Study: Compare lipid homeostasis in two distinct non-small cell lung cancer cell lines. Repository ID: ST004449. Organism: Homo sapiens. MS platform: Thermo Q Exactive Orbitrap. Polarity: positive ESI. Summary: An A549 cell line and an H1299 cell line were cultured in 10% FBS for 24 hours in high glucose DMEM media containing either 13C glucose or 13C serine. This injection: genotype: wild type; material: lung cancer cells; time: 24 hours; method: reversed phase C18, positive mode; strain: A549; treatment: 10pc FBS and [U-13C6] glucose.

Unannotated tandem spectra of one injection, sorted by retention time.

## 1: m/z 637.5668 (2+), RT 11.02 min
51.6627,0.158
58.0733,0.263
59.0766,0.599
60.0801,0.157
67.0541,0.408
69.0699,0.199
72.0887,0.160
73.0920,0.360
74.0956,0.268
79.0541,0.347
81.0698,0.467
83.0854,0.202
86.0955,0.168
87.1081,0.153
91.0539,0.789
93.0699,0.576
95.0854,0.451
97.0645,0.173
97.0922,0.158
100.1118,0.434
105.0696,0.615
117.0692,0.290
117.1384,0.265
119.0853,0.519
121.1013,0.282
160.3098,0.165
203.1779,0.266
349.3300,0.171
350.3325,0.261
351.3369,1.000
355.3675,0.517
381.3834,0.331
428.3398,0.165
453.2255,0.160
619.6027,0.193
637.5685,0.365

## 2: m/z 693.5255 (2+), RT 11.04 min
184.0731,0.296
185.0765,0.044
259.3120,0.087
271.3118,1.000
289.3224,0.095
513.5357,0.050

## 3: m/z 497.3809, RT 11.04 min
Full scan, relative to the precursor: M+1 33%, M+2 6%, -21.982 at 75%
57.9952,0.136
91.9978,0.336
185.0341,0.177
497.3805,1.000

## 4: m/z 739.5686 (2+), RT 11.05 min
86.0963,0.092
184.0731,1.000
185.0768,0.042

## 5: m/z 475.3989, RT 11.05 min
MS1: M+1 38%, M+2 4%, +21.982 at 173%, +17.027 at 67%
153.0027,0.163
155.0187,0.127
171.0135,1.000
203.9402,0.059
224.1191,0.067
239.1120,0.175
255.8436,0.058
363.1715,0.085
381.3529,0.061

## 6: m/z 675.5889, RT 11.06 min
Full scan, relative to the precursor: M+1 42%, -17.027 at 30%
259.3119,0.090
271.3118,1.000
289.3230,0.068

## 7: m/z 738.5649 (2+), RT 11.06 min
86.0963,0.080
184.0731,1.000
185.0769,0.050

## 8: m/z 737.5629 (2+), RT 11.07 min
86.0962,0.091
146.9818,0.045
184.0730,1.000
185.0762,0.061

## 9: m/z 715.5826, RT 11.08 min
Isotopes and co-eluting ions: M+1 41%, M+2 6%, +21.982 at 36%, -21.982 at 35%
86.0961,0.064
184.0732,0.761
715.5804,1.000

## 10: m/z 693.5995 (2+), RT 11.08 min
86.0962,0.052
184.0731,0.685
185.0767,0.097
259.3112,0.105
271.3117,1.000
289.3221,0.104
513.5349,0.057

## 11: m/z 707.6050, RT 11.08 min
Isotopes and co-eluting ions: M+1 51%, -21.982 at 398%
86.0963,0.052
184.0731,0.635
707.6042,1.000

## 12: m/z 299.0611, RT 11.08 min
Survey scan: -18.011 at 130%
52.9427,0.054
73.0467,0.138
77.9203,0.058
89.0529,0.068
91.0572,0.178
135.0029,0.064
143.9283,0.068
214.1864,0.068
221.1484,0.070
227.0393,0.082
265.3313,0.066
267.0180,0.100
268.9959,0.113
282.1406,0.067
283.0484,0.551
285.0269,1.000
299.0623,0.373

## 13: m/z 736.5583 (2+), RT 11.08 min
86.0963,0.079
184.0730,1.000
185.0772,0.060

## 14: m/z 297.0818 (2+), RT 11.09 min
281.0502,0.108
283.0298,0.205
299.0610,1.000

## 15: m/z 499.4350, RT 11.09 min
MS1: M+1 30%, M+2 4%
153.0029,0.191
155.0187,0.209
171.0136,1.000
223.1176,0.070
239.1125,0.178
391.3047,0.129
475.3970,0.103

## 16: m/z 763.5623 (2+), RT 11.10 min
57.0699,0.054
69.0698,0.040
81.0697,0.066
83.0854,0.061
86.0964,0.151
95.0855,0.079
97.1010,0.047
146.9815,0.247
184.0731,1.000
578.5200,0.281
580.4890,0.118

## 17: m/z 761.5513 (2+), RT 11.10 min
60.0557,0.086
86.0961,0.181
146.9815,0.266
184.0730,1.000
185.0770,0.057
578.4832,0.164

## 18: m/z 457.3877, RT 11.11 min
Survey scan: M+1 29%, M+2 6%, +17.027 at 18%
137.0084,0.043
153.0029,0.201
155.0187,0.193
171.0136,1.000
239.1125,0.085
391.3038,0.041

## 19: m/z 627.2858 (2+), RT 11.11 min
50.3093,0.078
55.0180,0.085
55.0544,0.170
57.0700,1.000
67.0542,0.692
69.0698,0.487
71.0854,0.751
79.0540,0.356
81.0697,0.639
81.1800,0.105
83.0853,0.312
85.1009,0.579
91.0541,0.682
93.0697,0.443
95.0852,0.976
97.0640,0.139
97.1010,0.354
105.0697,0.419
107.0853,0.334
109.1007,0.370
111.1163,0.186
117.0694,0.106
119.0851,0.403
121.1005,0.174
123.1165,0.169
131.0858,0.120
133.1012,0.369
147.1167,0.108
171.1165,0.161
203.1797,0.193
216.3952,0.101
340.0070,0.104
341.3045,0.957

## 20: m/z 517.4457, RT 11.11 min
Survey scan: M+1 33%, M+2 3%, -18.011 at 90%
76.9769,0.438
85.9797,0.423
171.0137,1.000
186.0689,0.417
249.2819,0.429
328.9163,0.516
447.8478,0.505

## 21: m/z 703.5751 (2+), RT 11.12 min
86.0962,0.086
124.9993,0.046
184.0731,1.000

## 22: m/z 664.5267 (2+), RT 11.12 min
86.0961,0.069
184.0731,1.000

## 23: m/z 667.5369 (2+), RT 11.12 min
100.1118,0.121
105.0697,0.901
117.0697,0.130
122.0964,0.094
131.0853,0.178
145.1008,0.073
171.0139,0.080
184.0731,0.520
355.2996,0.088
382.3853,0.102
383.3929,0.103
384.3253,0.477
384.3994,0.109
385.4055,0.045
386.3408,1.000
401.3510,0.044
403.3661,0.043
649.6495,0.118

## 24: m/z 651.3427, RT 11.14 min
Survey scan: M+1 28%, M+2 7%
57.0700,1.000
65.9546,0.286
67.0544,0.314
71.0855,0.926
81.0697,0.822
91.9917,0.754
95.0854,0.793
97.1010,0.968
97.8686,0.309
109.1009,0.487
268.1533,0.352
356.3218,0.374
415.6710,0.367
485.3738,0.424

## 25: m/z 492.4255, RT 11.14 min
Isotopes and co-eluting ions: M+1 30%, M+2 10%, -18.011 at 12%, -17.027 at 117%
153.0030,0.230
155.0187,0.209
171.0135,1.000
223.1177,0.106
239.1123,0.270
391.3046,0.184
475.3987,0.392

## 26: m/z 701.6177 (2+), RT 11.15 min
105.0697,0.235
117.0695,0.146
131.0852,0.195
145.1009,0.073
184.0730,0.372
355.3000,0.154
367.2965,0.056
384.3250,1.000
401.3519,0.484
665.5925,0.062

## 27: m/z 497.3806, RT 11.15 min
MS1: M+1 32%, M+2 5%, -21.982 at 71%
60.9826,0.083
83.0243,0.096
103.1092,0.100
121.0126,0.091
243.2967,0.102
312.3343,0.112
484.5060,0.123
497.3808,1.000

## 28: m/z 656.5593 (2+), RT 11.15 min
55.0543,0.170
57.0701,0.768
67.0542,0.727
69.0697,0.283
71.0853,0.743
79.0542,0.583
80.4210,0.093
81.0697,0.813
83.0850,0.288
85.1010,0.531
89.0593,0.127
91.0541,0.866
91.9978,0.211
93.0696,0.621
95.0854,1.000
97.1009,0.195
105.0696,0.530
107.0852,0.167
109.1008,0.484
117.0697,0.217
119.0853,0.396
121.1005,0.123
121.1597,0.099
123.1171,0.144
127.3627,0.094
131.0853,0.186
133.1008,0.138
145.1009,0.190
147.1160,0.155
171.1176,0.094
174.7581,0.118
202.4753,0.096
383.9229,0.102
479.0482,0.104
484.6250,0.129
656.5557,0.670

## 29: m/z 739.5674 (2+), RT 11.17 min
86.0962,0.079
184.0730,1.000
185.0767,0.041

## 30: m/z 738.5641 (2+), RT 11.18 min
86.0963,0.091
184.0731,1.000

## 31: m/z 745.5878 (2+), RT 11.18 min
60.0557,0.424
86.0963,0.088
184.0731,1.000

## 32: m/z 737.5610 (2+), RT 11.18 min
86.0962,0.093
184.0731,1.000
185.0768,0.051

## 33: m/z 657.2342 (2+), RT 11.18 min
57.0700,0.293
60.0444,0.154
67.0541,0.232
69.0698,0.088
71.0853,0.224
79.0540,0.131
81.0698,0.255
83.0853,0.125
84.0442,0.084
85.1011,0.155
91.0542,0.212
93.0696,0.111
95.0852,0.259
105.0697,0.287
109.1010,0.160
117.0700,0.086
119.0852,0.113
121.0284,0.248
126.0549,0.248
133.1008,0.078
138.0544,0.274
144.0652,0.329
166.0499,0.090
167.0338,0.363
168.0654,0.172
179.0336,0.102
186.0759,0.366
197.0444,0.262
204.0865,0.258
214.0708,0.092
232.0811,0.127
256.0807,0.113
274.0914,1.000
292.1015,0.160
358.3083,0.302
384.3254,0.206

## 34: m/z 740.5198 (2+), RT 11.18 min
86.0962,0.140
146.9814,0.234
184.0730,1.000
185.0767,0.058
535.4692,0.048
557.4502,0.088

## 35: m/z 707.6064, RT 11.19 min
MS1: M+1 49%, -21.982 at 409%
86.0962,0.056
184.0731,0.676
707.6046,1.000

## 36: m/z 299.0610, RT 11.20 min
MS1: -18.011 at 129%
71.0847,0.050
73.0469,0.085
91.0573,0.179
175.1462,0.055
227.0401,0.074
246.7770,0.055
267.0159,0.066
268.9953,0.217
269.0919,0.069
283.0487,0.449
285.0273,1.000
299.0621,0.318

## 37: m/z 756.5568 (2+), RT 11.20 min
86.0962,0.112
124.9995,0.041
146.9815,0.057
184.0730,1.000

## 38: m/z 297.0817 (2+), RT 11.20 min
281.0500,0.097
283.0298,0.194
299.0609,1.000

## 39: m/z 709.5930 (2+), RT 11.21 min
86.0962,0.085
184.0730,1.000

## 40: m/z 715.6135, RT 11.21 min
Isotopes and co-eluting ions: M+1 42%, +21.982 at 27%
86.0962,0.082
124.9996,0.043
184.0731,1.000
